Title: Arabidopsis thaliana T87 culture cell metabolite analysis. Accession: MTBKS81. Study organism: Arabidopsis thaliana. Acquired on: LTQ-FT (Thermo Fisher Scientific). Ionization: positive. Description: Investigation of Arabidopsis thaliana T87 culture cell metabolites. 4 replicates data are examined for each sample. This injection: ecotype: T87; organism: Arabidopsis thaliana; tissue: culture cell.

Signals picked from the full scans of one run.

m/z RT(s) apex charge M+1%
322.295 511 4.6e3 - -
287.162 512 1.6e4 - -
515.092 514 4.4e3 - -
295.267 517 1.4e4 - -
543.133 518 6.3e3 - -
207.159 519 9.3e3 - -
522.204 520 8.3e3 - -
365.105 522 1.2e4 - -
223.477 522 6.8e3 - -
224.185 523 6.8e3 - -
360.145 524 6.4e3 - -
271.188 525 1.1e4 - -
266.232 526 4.0e4 - -
252.217 526 1.8e4 - -
224.185 526 7.5e3 - -
223.474 528 5.1e3 - -
391.285 529 9.2e3 - -
223.478 531 5.9e3 - -
250.209 532 8.9e3 - -
223.474 534 7.0e3 - -
266.232 535 3.5e4 - -
287.162 536 1.1e4 - -
391.285 536 8.1e3 - -
266.232 539 3.3e4 - -
271.189 539 4.7e3 - -
360.150 540 2.6e4 - -
207.160 540 5.1e3 - -
215.016 541 1.3e4 - -
765.124 541 9.2e3 - -
295.267 542 1.6e4 - -
460.974 545 1.2e4 - -
445.000 545 1.0e4 - -
223.477 547 8.6e3 - -
294.266 549 7.5e3 - -
381.080 551 1.2e4 - -
438.981 552 2.5e4 - -
295.267 552 1.5e4 - -
308.020 552 1.2e4 - -
409.020 553 2.9e4 - -
210.055 553 4.9e3 - -
601.048 554 1.2e4 - -
308.087 554 9.0e3 - -
308.091 555 3.2e4 - -
252.217 557 1.1e4 - -
423.010 558 1.3e4 - -
211.064 558 1.3e4 - -
360.150 559 2.0e4 - -
256.042 559 9.9e3 - -
599.059 560 2.0e4 - -
407.037 560 1.4e4 - -
250.209 560 9.4e3 - -
615.020 560 9.1e3 - -
437.973 563 3.8e4 - -
210.059 565 3.8e4 - -
404.536 565 1.5e4 - -
215.016 566 3.3e4 - -
294.264 566 2.7e4 - -
234.060 567 2.5e4 - -
223.471 568 1.5e4 - -
403.092 569 2.0e4 - -
786.142 569 1.7e4 - -
423.010 569 1.4e4 - -
230.988 570 2.3e4 - -
308.021 572 2.2e4 - -
438.981 572 2.2e4 - -
596.564 574 2.3e4 - -
256.042 574 1.1e4 - -
211.508 574 1.0e4 - -
201.044 574 7.2e3 - -
385.062 575 2.6e4 - -
407.037 575 2.4e4 - -
238.093 576 1.3e4 - -
203.522 577 1.0e4 - -
215.017 578 1.8e4 - -
223.471 580 1.1e4 - -
423.023 581 1.6e4 - -
425.015 581 1.3e4 - -
402.093 581 9.4e3 - -
438.981 586 2.0e4 - -
308.021 587 1.4e4 - -
500.550 588 2.6e4 - -
616.040 588 1.5e4 - -
238.092 589 1.9e4 - -
294.264 590 2.6e4 - -
211.508 590 8.8e3 - -
234.061 590 2.9e4 - -
385.062 590 2.7e4 - -
408.047 590 2.4e4 - -
407.037 590 2.1e4 - -
266.232 590 1.9e4 - -
423.010 590 1.8e4 - -
223.473 590 1.1e4 - -
402.082 591 1.7e4 - -
403.091 591 1.3e4 - -
823.035 591 1.2e4 - -
203.521 591 8.5e3 - -
596.063 592 4.0e4 - -
692.076 593 2.2e4 - -
621.053 594 1.7e4 - -
423.022 594 1.2e4 - -
385.061 595 1.8e4 - -
1206.080 595 9.1e3 - -
424.021 596 1.6e4 - -
234.061 596 1.4e4 - -
215.016 597 3.2e4 - -
294.264 598 3.7e4 - -
234.061 598 1.5e4 - -
632.012 598 9.6e3 - -
203.522 598 9.0e3 - -
360.150 599 1.8e4 - -
404.537 599 1.3e4 - -
210.064 599 5.5e3 - -
409.020 600 2.2e4 - -
615.020 600 7.7e3 - -
407.048 601 1.1e4 - -
437.973 602 2.9e4 - -
266.232 602 2.0e4 - -
786.142 602 1.0e4 - -
404.028 602 7.5e3 - -
615.013 606 7.8e3 - -
500.038 606 6.9e3 - -
294.264 607 3.9e4 - -
807.036 607 8.6e3 - -
409.020 608 2.3e4 - -
234.061 608 1.1e4 - -
438.981 609 3.0e4 - -
330.114 613 2.6e4 - -
223.470 613 2.0e4 - -
223.471 614 2.1e4 - -
385.061 619 2.4e4 - -
423.010 619 1.5e4 - -
407.037 620 2.0e4 - -
238.092 620 1.3e4 - -
203.521 620 8.3e3 - -
234.060 622 2.1e4 - -
215.016 623 3.8e4 - -
438.981 623 1.7e4 - -
211.064 623 1.5e4 - -
408.047 625 2.2e4 - -
266.232 626 2.1e4 - -
438.981 626 2.1e4 - -
203.522 628 7.0e3 - -
596.063 629 3.7e4 - -
294.264 629 3.0e4 - -
621.053 630 1.8e4 - -
596.048 630 5.5e3 - -
409.020 631 2.9e4 - -
500.550 631 2.6e4 - -
599.059 632 1.8e4 - -
407.048 632 1.2e4 - -
238.092 632 1.1e4 - -
223.472 633 1.2e4 - -
615.020 633 9.6e3 - -
404.029 633 7.1e3 - -
203.522 633 6.7e3 - -
692.077 635 1.7e4 - -
266.233 636 1.9e4 - -
438.981 637 2.2e4 - -
407.037 638 1.5e4 - -
223.470 639 1.1e4 - -
807.036 639 9.2e3 - -
360.150 641 1.1e4 - -
207.159 644 8.5e3 - -
249.206 645 2.3e4 - -
266.232 645 2.2e4 - -
308.021 645 1.6e4 - -
616.039 645 1.3e4 - -
294.267 645 5.5e3 - -
360.150 646 1.1e4 - -
252.217 647 1.6e4 - -
256.043 647 8.0e3 - -
224.185 653 8.7e3 - -
207.159 653 7.8e3 - -
438.981 654 2.2e4 - -
407.030 654 6.0e3 - -
271.188 655 1.2e4 - -
360.151 655 9.7e3 - -
266.232 657 2.5e4 - -
252.217 657 1.5e4 - -
404.535 659 1.3e4 - -
256.042 660 1.2e4 - -
408.047 661 1.7e4 - -
823.036 661 1.4e4 - -
210.059 662 3.2e4 - -
621.053 662 1.8e4 - -
234.060 662 1.2e4 - -
631.008 663 3.1e4 - -
385.061 663 1.9e4 - -
308.021 663 1.4e4 - -
402.082 663 1.3e4 - -
403.091 663 1.2e4 - -
423.022 663 8.3e3 - -
203.522 663 6.5e3 - -
215.017 664 1.9e4 - -
596.564 664 1.7e4 - -
234.060 667 3.4e4 - -
215.014 667 1.2e4 - -
256.042 668 1.6e4 - -
500.039 668 9.0e3 - -
407.048 668 7.0e3 - -
404.537 669 1.7e4 - -
203.520 670 6.9e3 - -
385.062 671 3.5e4 - -
437.973 671 3.0e4 - -
234.061 671 3.0e4 - -
408.047 671 2.0e4 - -
1170.197 671 1.8e4 - -
223.470 672 1.2e4 - -
266.232 673 1.7e4 - -
786.143 673 1.6e4 - -
500.551 675 2.3e4 - -
203.521 675 8.7e3 - -
402.093 675 7.2e3 - -
692.076 676 2.0e4 - -
407.037 676 1.9e4 - -
203.523 676 6.0e3 - -
238.092 677 1.7e4 - -
210.062 678 3.7e4 - -
407.048 678 9.1e3 - -
230.991 679 1.6e4 - -
404.029 679 7.1e3 - -
360.150 680 1.4e4 - -
616.040 680 1.3e4 - -
207.159 681 1.1e4 - -
438.981 682 1.6e4 - -
491.044 682 1.5e4 - -
403.532 682 4.9e3 - -
256.043 682 4.7e3 - -
789.053 683 1.6e4 - -
295.267 683 7.8e3 - -
250.209 683 7.3e3 - -
224.185 684 7.0e3 - -
271.187 686 8.5e3 - -
252.217 687 1.6e4 - -
207.159 688 9.0e3 - -
230.990 690 1.3e4 - -
252.217 691 1.5e4 - -
295.267 691 1.1e4 - -
270.096 692 6.6e3 - -
270.097 693 1.3e4 - -
224.185 693 1.0e4 - -
207.159 695 8.2e3 - -
287.161 696 6.3e3 - -
360.150 699 9.3e3 - -
294.265 701 3.5e4 - -
224.185 702 9.1e3 - -
223.467 704 7.0e3 - -
250.209 704 6.1e3 - -
332.130 706 1.2e4 - -
287.161 707 8.1e3 - -
271.187 708 1.2e4 - -
207.159 714 1.1e4 - -
360.151 714 6.8e3 - -
271.188 716 1.1e4 - -
307.080 718 3.6e4 2 31
403.097 718 2.5e4 - -
306.580 718 2.2e4 - -
394.608 718 2.2e4 - -
394.092 718 1.7e4 - -
308.081 719 1.6e4 - -
306.582 719 1.2e4 - -
306.577 719 1.2e4 - -
224.185 719 8.6e3 - -
307.086 720 1.4e4 - -
635.142 720 1.4e4 - -
651.114 720 9.9e3 - -
295.267 721 1.2e4 - -
391.285 722 9.9e3 - -
252.217 723 1.4e4 - -
294.266 726 5.4e3 - -
360.150 727 8.7e3 - -
252.217 728 1.5e4 - -
324.207 728 5.7e3 - -
250.209 729 9.7e3 - -
287.162 731 6.2e3 - -
271.188 733 1.7e4 - -
561.004 733 1.1e4 - -
295.267 733 9.4e3 - -
267.236 733 4.9e3 - -
735.021 734 1.4e4 - -
271.188 737 1.2e4 - -
324.207 738 4.5e3 - -
385.129 739 1.8e4 - -
224.185 739 7.8e3 - -
267.235 741 7.0e3 - -
436.341 743 6.7e3 - -
437.134 744 2.7e4 - -
252.217 744 1.4e4 - -
223.467 745 5.7e3 - -
666.133 746 1.3e4 - -
380.301 747 1.7e4 - -
312.130 748 8.0e3 - -
268.103 750 5.4e3 - -
332.130 751 1.3e4 - -
324.206 752 4.8e3 - -
448.146 753 1.1e4 - -
316.035 754 6.1e3 - -
393.035 754 1.3e4 - -
241.154 754 8.1e3 - -
322.107 754 7.8e3 - -
360.150 756 7.7e3 - -
436.342 757 8.5e3 - -
250.209 758 7.2e3 - -
223.467 758 6.1e3 - -
328.125 760 3.2e4 - -
328.121 760 6.7e3 - -
207.159 761 9.2e3 - -
295.267 764 9.6e3 - -
241.155 765 7.1e3 - -
241.154 766 1.2e4 - -
271.188 767 1.2e4 - -
224.186 769 9.3e3 - -
297.039 770 6.4e3 - -
414.162 771 1.3e4 - -
380.301 772 2.6e4 - -
393.034 772 1.3e4 - -
316.034 773 9.2e3 - -
267.236 774 5.3e3 - -
436.343 776 8.7e3 - -
338.254 776 7.5e3 - -
271.188 778 1.2e4 - -
391.285 780 9.4e3 - -
224.185 780 7.9e3 - -
295.267 782 1.2e4 - -
953.418 783 1.4e4 - -
223.468 783 1.1e4 - -
271.188 784 1.2e4 - -
268.097 784 9.9e3 - -
271.188 786 1.8e4 - -
207.159 786 7.3e3 - -
284.098 787 1.1e4 - -
448.146 788 1.1e4 - -
250.209 789 1.0e4 - -
207.160 790 5.3e3 - -
252.217 792 1.3e4 - -
287.162 793 8.3e3 - -
284.098 794 1.4e4 - -
224.185 794 7.9e3 - -
267.236 795 7.0e3 - -
436.343 795 5.1e3 - -
284.099 796 1.3e4 - -
287.094 797 7.5e3 - -
295.267 798 1.2e4 - -
286.089 800 2.5e4 - -
327.119 801 9.5e3 - -
207.159 802 1.1e4 - -
288.108 804 7.0e3 - -
436.343 805 5.0e3 - -
224.185 807 1.0e4 - -
342.141 808 8.3e3 - -
284.096 810 1.7e4 - -
286.093 812 7.6e3 - -
306.100 815 1.4e4 - -
252.217 816 2.0e4 - -
336.121 816 7.6e3 - -
267.236 816 7.0e3 - -
336.123 818 8.4e3 - -
416.119 820 1.1e4 - -
250.209 820 6.9e3 - -
295.267 822 1.1e4 - -
391.285 822 9.4e3 - -
266.232 825 3.5e4 - -
342.136 827 1.3e4 - -
294.267 828 5.5e3 - -
223.464 831 4.9e3 - -
302.087 832 7.2e3 - -
538.135 832 5.0e3 - -
249.206 833 3.7e4 - -
252.217 835 1.8e4 - -
266.230 835 1.1e4 - -
360.149 835 7.4e3 - -
223.467 835 5.5e3 - -
271.188 836 1.9e4 - -
295.267 838 9.5e3 - -
207.159 838 6.6e3 - -
286.092 839 1.6e4 - -
538.145 840 3.0e3 - -
269.063 846 4.9e3 - -
416.141 847 7.8e3 - -
267.236 847 5.2e3 - -
360.150 848 6.1e3 - -
251.148 849 5.9e3 - -
251.150 850 1.6e4 - -
271.189 850 7.2e3 - -
953.415 850 6.4e3 - -
252.217 851 1.6e4 - -
286.092 856 1.8e4 - -
295.267 856 1.3e4 - -
249.207 858 2.1e4 - -
207.159 859 9.4e3 - -
223.467 859 7.7e3 - -
286.089 862 2.5e4 - -
300.108 864 9.4e3 - -
327.119 864 8.9e3 - -
223.464 864 6.3e3 - -
448.146 865 2.1e4 - -
436.342 866 6.2e3 - -
448.137 866 3.8e3 - -
286.093 870 1.0e4 - -
300.107 871 8.9e3 - -
